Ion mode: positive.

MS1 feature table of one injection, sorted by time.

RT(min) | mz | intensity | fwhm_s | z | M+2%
8.65 | 401.339 | 9.1e3 | 3 | - | -
8.65 | 236.070 | 4.4e3 | 12 | - | -
8.65 | 305.157 | 4.0e3 | 50 | - | -
8.65 | 349.182 | 3.4e3 | 51 | - | -
8.65 | 766.538 | 2.7e3 | 7 | 1 | -
8.65 | 425.212 | 5.3e3 | 59 | - | -
8.65 | 832.577 | 2.7e3 | 10 | - | -
8.65 | 766.546 | 2.6e3 | 7 | 1 | -
8.66 | 830.563 | 6.6e3 | 6 | 1 | -
8.66 | 727.564 | 2.5e3 | 4 | 1 | -
8.66 | 481.284 | 4.1e3 | 3 | 1 | -
8.66 | 306.132 | 2.4e3 | 26 | - | -
8.67 | 459.300 | 1.0e4 | 3 | 1 | -
8.67 | 136.021 | 4.4e3 | 169 | - | -
8.67 | 403.238 | 3.9e3 | 4 | 1 | -
8.67 | 347.175 | 2.6e3 | 3 | - | -
8.67 | 270.279 | 2.2e3 | 3 | - | -
8.67 | 504.359 | 5.3e3 | 3 | 1 | -
8.68 | 235.043 | 2.7e3 | 79 | - | -
8.69 | 248.055 | 4.4e3 | 137 | - | -
8.70 | 639.497 | 3.1e3 | 7 | 1 | -
8.71 | 550.628 | 7.8e3 | 5 | 1 | 10
8.72 | 639.489 | 3.0e3 | 3 | - | -
8.73 | 280.098 | 3.2e3 | 11 | - | -
8.75 | 321.314 | 5.9e3 | 3 | 1 | -
8.75 | 732.557 | 2.9e3 | 8 | - | -
8.75 | 139.097 | 2.2e3 | 23 | - | -
8.77 | 621.443 | 2.5e3 | 13 | - | -
8.78 | 164.117 | 2.9e3 | 51 | - | -
8.79 | 199.964 | 2.2e3 | 4 | 1 | -
8.80 | 103.955 | 1.3e4 | 168 | - | -
8.80 | 152.118 | 2.3e3 | 14 | - | -
8.83 | 312.324 | 1.3e4 | 4 | 1 | -
8.83 | 166.106 | 6.4e3 | 8 | - | -
8.84 | 312.327 | 1.3e4 | 3 | - | -
8.84 | 217.104 | 8.0e3 | 46 | - | -
8.85 | 428.339 | 2.8e3 | 6 | - | -
8.85 | 766.570 | 4.0e3 | 9 | 1 | -
8.85 | 162.102 | 3.4e3 | 174 | - | -
8.86 | 441.296 | 9.1e3 | 6 | - | -
8.86 | 220.023 | 6.2e3 | 36 | - | -
8.86 | 546.523 | 2.7e3 | 7 | 1 | -
8.87 | 419.316 | 4.7e3 | 6 | 1 | -
8.88 | 305.153 | 2.5e3 | 3 | - | -
8.88 | 586.513 | 2.4e3 | 7 | - | -
8.88 | 235.040 | 2.2e3 | 3 | - | -
8.92 | 264.268 | 2.3e3 | 7 | 1 | -
8.95 | 807.569 | 4.4e3 | 16 | - | -
9.00 | 312.330 | 8.0e3 | 2 | - | -
9.00 | 310.314 | 6.8e3 | 4 | - | -
9.00 | 316.932 | 4.9e3 | 1 | - | -
9.00 | 318.932 | 3.6e3 | 3 | - | -
9.00 | 132.054 | 3.4e3 | 2 | - | -
9.01 | 806.564 | 1.1e4 | 16 | - | -
9.01 | 732.550 | 3.9e3 | 21 | 1 | -
9.02 | 406.270 | 2.4e3 | 4 | - | -
9.03 | 577.414 | 2.2e3 | 18 | - | -
9.03 | 305.158 | 2.8e3 | 29 | - | -
9.04 | 139.099 | 2.3e3 | 5 | - | -
9.06 | 147.931 | 1.5e4 | 59 | - | -
9.07 | 455.315 | 2.3e3 | 9 | 1 | -
9.13 | 780.548 | 1.6e4 | 33 | - | -
9.14 | 149.931 | 1.6e4 | 59 | - | -
9.15 | 236.070 | 2.9e3 | 9 | - | -
9.15 | 759.571 | 1.4e4 | 26 | - | -
9.15 | 229.139 | 5.9e3 | 4 | - | -
9.17 | 217.107 | 6.6e3 | 6 | - | -
9.18 | 229.142 | 6.2e3 | 9 | - | -
9.18 | 270.282 | 2.6e3 | 5 | - | -
9.19 | 781.553 | 6.9e3 | 33 | - | -
9.21 | 217.104 | 6.7e3 | 4 | - | -
9.23 | 188.957 | 2.7e3 | 59 | - | -
9.25 | 338.340 | 3.3e3 | 3 | - | -
9.25 | 761.586 | 5.4e3 | 29 | 1 | -
9.28 | 270.279 | 2.6e3 | 3 | - | -
9.29 | 166.106 | 5.8e3 | 27 | - | -
9.30 | 190.958 | 2.5e3 | 54 | - | -
9.33 | 230.141 | 2.2e3 | 11 | - | -
9.34 | 338.340 | 2.9e3 | 61 | - | -
9.42 | 217.104 | 7.5e3 | 7 | - | -
9.44 | 229.139 | 5.7e3 | 7 | - | -
9.46 | 429.372 | 2.5e3 | 3 | 1 | -
9.49 | 220.023 | 4.6e3 | 12 | - | -
9.50 | 393.212 | 8.8e3 | 2 | - | -
9.50 | 312.330 | 8.0e3 | 3 | - | -
9.50 | 280.098 | 6.3e3 | 2 | - | -
9.50 | 179.065 | 2.7e3 | 3 | - | -
9.50 | 167.992 | 2.6e3 | 1 | - | -
9.50 | 225.197 | 2.5e3 | 2 | - | -
9.50 | 339.348 | 2.3e3 | 1 | - | -
9.51 | 236.073 | 3.4e3 | 17 | - | -
9.52 | 229.142 | 7.2e3 | 17 | - | -
9.53 | 787.600 | 2.2e3 | 10 | - | -
9.55 | 361.238 | 2.8e3 | 6 | - | -
9.61 | 139.095 | 2.2e3 | 4 | - | -
9.62 | 229.139 | 6.6e3 | 2 | - | -
9.64 | 236.073 | 3.5e3 | 3 | - | -
9.70 | 229.139 | 6.6e3 | 4 | - | -
9.73 | 229.142 | 6.4e3 | 6 | - | -
9.74 | 152.118 | 2.3e3 | 36 | - | -
